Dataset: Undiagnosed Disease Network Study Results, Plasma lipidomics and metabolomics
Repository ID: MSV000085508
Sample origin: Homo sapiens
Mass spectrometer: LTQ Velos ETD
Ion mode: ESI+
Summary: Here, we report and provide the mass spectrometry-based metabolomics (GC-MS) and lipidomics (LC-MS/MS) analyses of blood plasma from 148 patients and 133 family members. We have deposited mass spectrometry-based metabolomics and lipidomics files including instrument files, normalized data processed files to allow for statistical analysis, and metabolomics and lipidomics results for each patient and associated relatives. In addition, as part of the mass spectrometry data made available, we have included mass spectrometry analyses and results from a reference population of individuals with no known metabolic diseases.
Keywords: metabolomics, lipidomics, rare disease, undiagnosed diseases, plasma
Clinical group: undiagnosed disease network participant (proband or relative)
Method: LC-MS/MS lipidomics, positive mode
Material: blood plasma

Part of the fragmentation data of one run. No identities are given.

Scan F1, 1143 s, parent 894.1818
mass/charge       Abund
   876.9438         387
   860.9120         136
   859.0293         999
   845.0144         347
   756.9470          98
   682.9443          42

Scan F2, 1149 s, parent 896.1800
mass/charge       Abund
   879.1006         999
   878.4737         552
   877.0776          43
   863.1866         120
   860.9960         763
   847.1319         301
   789.1538         463
   788.4413         153
   773.0452         468
   772.1981         126
   771.3499          65
   759.0720         101
   685.0457          42

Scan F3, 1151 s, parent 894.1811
mass/charge       Abund
   876.8721         999
   875.5264          42
   860.9413          68
   858.9019         259
   844.9887         162
   786.9624         469
   786.2772          89
   770.9099         403

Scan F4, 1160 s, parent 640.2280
mass/charge       Abund
   385.0585          51
   371.0351         118
   311.0730         137
   237.0501         999

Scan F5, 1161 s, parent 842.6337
mass/charge       Abund
   784.5511         999
   783.4474         190
   184.1417         175

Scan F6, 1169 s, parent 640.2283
mass/charge       Abund
   371.0224         109
   311.0135         140
   237.0047         999

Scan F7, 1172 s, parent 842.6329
mass/charge       Abund
   783.5202         126
   761.6983          49
   659.5300          59
   615.3765          44
   409.9824          51
   291.2292          54
   184.0727         999
   171.1093          46
   146.9817         133
   143.1837          45
    94.0336          48

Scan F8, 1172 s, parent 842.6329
mass/charge       Abund
   825.6996          47
   824.6036          76
   814.7848          40
   810.5845          46
   784.5778         783
   783.5231         999
   782.7834         150
   757.5424          40
   659.6185          97
   657.5259         225
   528.2709          66
   502.4549          42
   184.0784          74

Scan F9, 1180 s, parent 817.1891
mass/charge       Abund
   799.0212          75
   785.1212          71
   758.4755         500
   757.4781         999
   726.9408         123
   711.0631         276
   696.9807          84
   623.0814          61

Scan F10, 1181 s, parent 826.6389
mass/charge       Abund
   808.8087          90
   807.4789          45
   806.5612          90
   800.6451          51
   795.5379          47
   794.5754         107
   790.4640          42
   784.6755          64
   783.4744          52
   768.5497         999
   767.4131         558
   764.8179          46
   685.4685          50
   647.6994          41
   641.5850         136
   629.6152         103
   528.3597          44
   520.3487          44
   505.5173         113
   464.3812         307
   463.3626          47
   462.3373          69
   434.3154         122
   418.7265          95
   279.2015          57
   208.0731          62
   184.1242         116

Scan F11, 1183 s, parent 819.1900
mass/charge       Abund
   801.1371          44
   786.9784          43
   760.5458         251
   759.4659         999
   758.3995         142
   729.0670          99
   713.1370         241
   699.0795          67
   635.5778          50
   625.0643          59
   184.0004         455

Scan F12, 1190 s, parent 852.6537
mass/charge       Abund
   835.8014          53
   834.7626         317
   833.6299         219
   832.6521         208
   816.9331          48
   812.5909          57
   795.6299          88
   794.6265         999
   793.6149         337
   792.6089         180
   783.5414         192
   767.5216          68
   728.0095          48
   724.4573          46
   723.6660          69
   711.6479         284
   667.7637          63
   610.5956          57
   547.2741          55
   524.5175          64
   519.0905          54
   505.2252          94
   489.4744          76
   488.4041          67
   478.8093          54
   464.4597          50
   457.2985         160
   184.1279         329

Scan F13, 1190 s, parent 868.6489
mass/charge       Abund
   814.0538          85
   509.6867          68
   490.3675         173
   414.9807          94
   188.8570          65
   184.0728         999
   151.8093          63
   149.9998          68
   134.1683          67
   108.1063          72
   102.8951          55
    98.0396          71

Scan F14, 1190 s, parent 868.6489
mass/charge       Abund
   818.4552          85
   810.5286         999
   809.4745         120
   490.4639         110

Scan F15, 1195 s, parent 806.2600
mass/charge       Abund
   311.0970          59
   239.0753         256
   238.0795         267
   237.0789         999

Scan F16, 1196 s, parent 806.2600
mass/charge       Abund
   757.1810         999
   756.5643         265
   239.1062          72
   238.0903          54
   237.0843         190

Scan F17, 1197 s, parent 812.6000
mass/charge       Abund
   185.9666          50
   184.9362         211
   183.9516         999

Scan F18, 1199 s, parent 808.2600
mass/charge       Abund
   313.0949          56
   241.0721          66
   240.0766         128
   239.0753         682
   238.0794         497
   237.0788         999
   184.0728         251

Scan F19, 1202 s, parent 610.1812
mass/charge       Abund
   415.0361         108
   400.9839         170
   355.0692         999
   299.0611          99
   285.0093         154
   281.0509         232
   266.9987         157
   239.0948          62
   221.0841         329
   149.0446         122
   147.0654          74

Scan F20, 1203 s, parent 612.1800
mass/charge       Abund
   417.0341         127
   416.0366          47
   402.9820         192
   401.9839          68
   400.9829          61
   357.0671         999
   356.0699         436
   355.0692         619
   301.0584          73
   300.0620          45
   299.0611          92
   287.0063         106
   286.0093          62
   285.0091         145
   283.0478         156
   282.0514          93
   281.0507         215
   268.9955         100
   267.9985          67
   266.9985         140
   239.0946          72
   223.0804         152
   222.0844         114
   221.0840         395
   149.0446         190
   147.0654         109

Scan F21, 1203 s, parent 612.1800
mass/charge       Abund
   579.0740          73
   373.0451          52
   371.0498          41
   357.0203         999
   356.0540         626
   355.0577         738
   281.0201          51
   221.0321          65

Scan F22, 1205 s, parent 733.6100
mass/charge       Abund
   186.0770         106
   185.0764         268
   184.0728         999

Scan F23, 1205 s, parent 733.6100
mass/charge       Abund
   715.5375         166
   186.0536         103
   185.0638         319
   184.0411         999

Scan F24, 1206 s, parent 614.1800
mass/charge       Abund
   419.0322         103
   404.9791         228
   403.9817         150
   402.9808         184
   359.0644         573
   358.0670         474
   357.0667         999
   356.0697         299
   355.0682         209
   301.0589         134
   289.0028          87
   287.0058         282
   286.0092         127
   285.0092         144
   284.0479         119
   283.0474         348
   282.0514          97
   281.0508         133
   268.9951         323
   267.9990          93
   266.9981         129
   224.0814          89
   223.0801         419
   222.0840         184
   221.0837         361
   151.0412         130
   149.0444         236
   147.0651         151

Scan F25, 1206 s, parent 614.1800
mass/charge       Abund
   597.2105          46
   581.0071         126
   373.1323          54
   359.0968         677
   358.1175         459
   357.1016         999
   356.1096         253
   355.1051         190
   283.0464          56
   223.1627          62
   221.1072          45

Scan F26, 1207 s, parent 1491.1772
mass/charge       Abund
   943.5492         999
   774.5434          84
   760.5249         762
   731.5215         551

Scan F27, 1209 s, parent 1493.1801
mass/charge       Abund
   945.5171         706
   944.5150         999
   943.4996         447
   776.5355          43
   775.4800          97
   774.5031          44
   762.4714         409
   761.5051         782
   760.4795         437
   733.4836         249
   732.5018         576
   731.4866         300

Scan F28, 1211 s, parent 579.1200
mass/charge       Abund
   567.2458          86
   550.9900          50
   543.5200          67
   521.3536         137
   491.0382         516
   488.9396          68
   486.3475          93
   416.8229         502
   414.9428         156
   357.0403         999
   356.2263         227
   355.0022         314
   283.0411         359
   281.7449          57
   281.0260         252
   267.1073          70
   266.1532         203
   265.1935         325
   240.1914          60
   238.9799         203
   223.0435         857
   222.0751         357
   221.0573         550
   151.1141         100
   147.1323          75
   137.0442          56
   136.0472         105

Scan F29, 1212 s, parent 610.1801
mass/charge       Abund
   415.0355         111
   400.9834         161
   355.0688         999
   299.0607         103
   285.0089         156
   281.0504         242
   266.9983         150
   239.0944          68
   221.0838         340
   149.0444         120
   147.0652          72

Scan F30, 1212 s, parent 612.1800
mass/charge       Abund
   420.9925          44
   417.0337         134
   402.9815         195
   401.9821          49
   400.9837          51
   357.0666         999
   356.0694         364
   355.0686         624
   301.0582          59
   299.0607          80
   287.0066         102
   286.0095          53
   285.0091         138
   283.0478         147
   282.0512          83
   281.0502         167
   268.9951          98
   267.9999          64
   266.9978         148
   239.0942          67
   223.0800         142
   222.0836          98
   221.0836         371
   151.0409          40
   149.0443         177
   147.0651          85

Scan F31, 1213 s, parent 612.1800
mass/charge       Abund
   579.1022          80
   373.1809          61
   357.0896         999
   356.0855         379
   355.0819         584
   221.0517          46

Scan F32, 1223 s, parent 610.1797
mass/charge       Abund
   415.0354          99
   400.9835         191
   355.0689         999
   326.9646          46
   299.0608         120
   285.0091         196
   281.0505         269
   266.9984         205
   239.0947          74
   221.0839         377
   149.0445         153
   147.0653          92

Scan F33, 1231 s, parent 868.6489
mass/charge       Abund
   868.6482         139
   810.5929         999
   809.6713          98
   808.6366         103
   502.4498          41

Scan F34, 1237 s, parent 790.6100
mass/charge       Abund
   187.0808          72
   186.0772         403
   185.0765         415
   184.0729         999

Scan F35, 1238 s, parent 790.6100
mass/charge       Abund
   187.0000          70
   185.9881         374
   184.9809         424
   183.9721         999

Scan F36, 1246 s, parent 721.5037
mass/charge       Abund
   704.2867          73
   663.4465         344
   619.3521         122
   597.5222         307
   581.4057          53
   482.4185         104
   439.0936         118
   345.3025          61
   337.1243          58
   283.1601          73
   281.1818         142
   280.1917          75
   238.1318          47
   209.1048          61
   185.1586          50
   184.0105         999

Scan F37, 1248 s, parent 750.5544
mass/charge       Abund
   663.4518         169
   626.5190         102
   625.5054          62
   607.3897         740
   604.5328          77
   551.3278         999
   495.2650         504
   387.2889         187
   185.0773          46
   184.0728         320
   146.9814         344

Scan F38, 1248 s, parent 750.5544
mass/charge       Abund
   663.4036         999
   626.5025         212
   625.4948         201
   607.3399         124
   364.2423          98

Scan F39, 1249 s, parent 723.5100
mass/charge       Abund
   705.3104          50
   664.4286         999
   663.4404         460
   625.6051          82
   608.4222         112
   599.4402          86
   598.5460          49

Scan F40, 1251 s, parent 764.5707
mass/charge       Abund
   746.4213         141
   623.4856          81
   480.1671          60
   479.0848         101
   459.1970          79
   404.1945         490
   387.2587         371
   378.1910         999
   361.2365         104
   184.0044          75

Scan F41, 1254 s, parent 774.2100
mass/charge       Abund
   741.1483          60
   731.4614         105
   649.5641          63
   503.1053         251
   429.0623         161
   385.1137          42
   371.1535          47
   355.1067          54
   311.0657         132
   281.0575          67
   237.0430         926
   207.0197          66
   184.0310         999

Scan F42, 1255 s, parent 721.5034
mass/charge       Abund
   663.4337          63
   597.5230          65
   481.4119          46
   480.2399          68
   187.0068          56
   186.0890         270
   185.0650         382
   184.0537         999

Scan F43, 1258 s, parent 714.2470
mass/charge       Abund
   607.0576          67
   459.0406          58
   445.0016          55
   385.0254          53
   371.0095         110
   354.9930          80
   311.0336         134
   237.0116         999
   206.9736          66

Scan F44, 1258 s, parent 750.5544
mass/charge       Abund
   732.4891          59
   707.6284         129
   706.9330          48
   663.3911         999
   626.5009         400
   625.4492          82
   609.5475          52
   607.3323          92
   603.5580          79
   390.3706         245
   387.2487          48
   364.3565          98
   361.2126          54
   185.0800          69
   184.0321         220

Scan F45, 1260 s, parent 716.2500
mass/charge       Abund
   311.0970          41
   239.0753         338
   238.0794         293
   237.0789         999

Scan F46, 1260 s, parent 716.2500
mass/charge       Abund
   609.0148          66
   461.0264          50
   447.0110          44
   387.0952          55
   385.0634          46
   373.0268          88
   371.0154          68
   357.0535          53
   313.0291          79
   311.0483         103
   238.9773         469
   237.9905         360
   236.9993         999
   206.9616          83

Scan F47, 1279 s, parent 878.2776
mass/charge       Abund
   829.1151         999
   828.2707         132
   607.0544          76
   237.0196         277

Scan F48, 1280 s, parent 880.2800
mass/charge       Abund
   311.0974          60
   239.0753         213
   238.0795         244
   237.0790         999
   163.0602          51

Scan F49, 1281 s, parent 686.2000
mass/charge       Abund
   477.0004         104
   431.0860         490
   430.0884         179
   429.0878         221
   402.9818         181
   400.9834         103
   361.0254         428
   360.0282         250
   359.0277         405
   357.0670         579
   356.0697         354
   355.0692         544
   343.0149         999
   342.0177         579
   341.0171         980
   285.0093         123
   283.0476         112
   282.0513          99
   281.0508         233
   266.9985         143
   239.0947         134
   225.0427         303
   223.0794         214
   222.0846         200
   221.0840         627
   207.0319         182
   149.0445         370
   147.0653         218

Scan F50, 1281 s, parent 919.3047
mass/charge       Abund
   861.5879         132
   860.6765         290
   859.7462         241
   858.4914          72
   835.2150         113
   834.5168         999
   735.6208          49

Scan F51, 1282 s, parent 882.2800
mass/charge       Abund
   313.0947          45
   311.0975          45
   240.0767         105
   239.0754         536
   238.0794         432
   237.0789         999
   163.0602          61
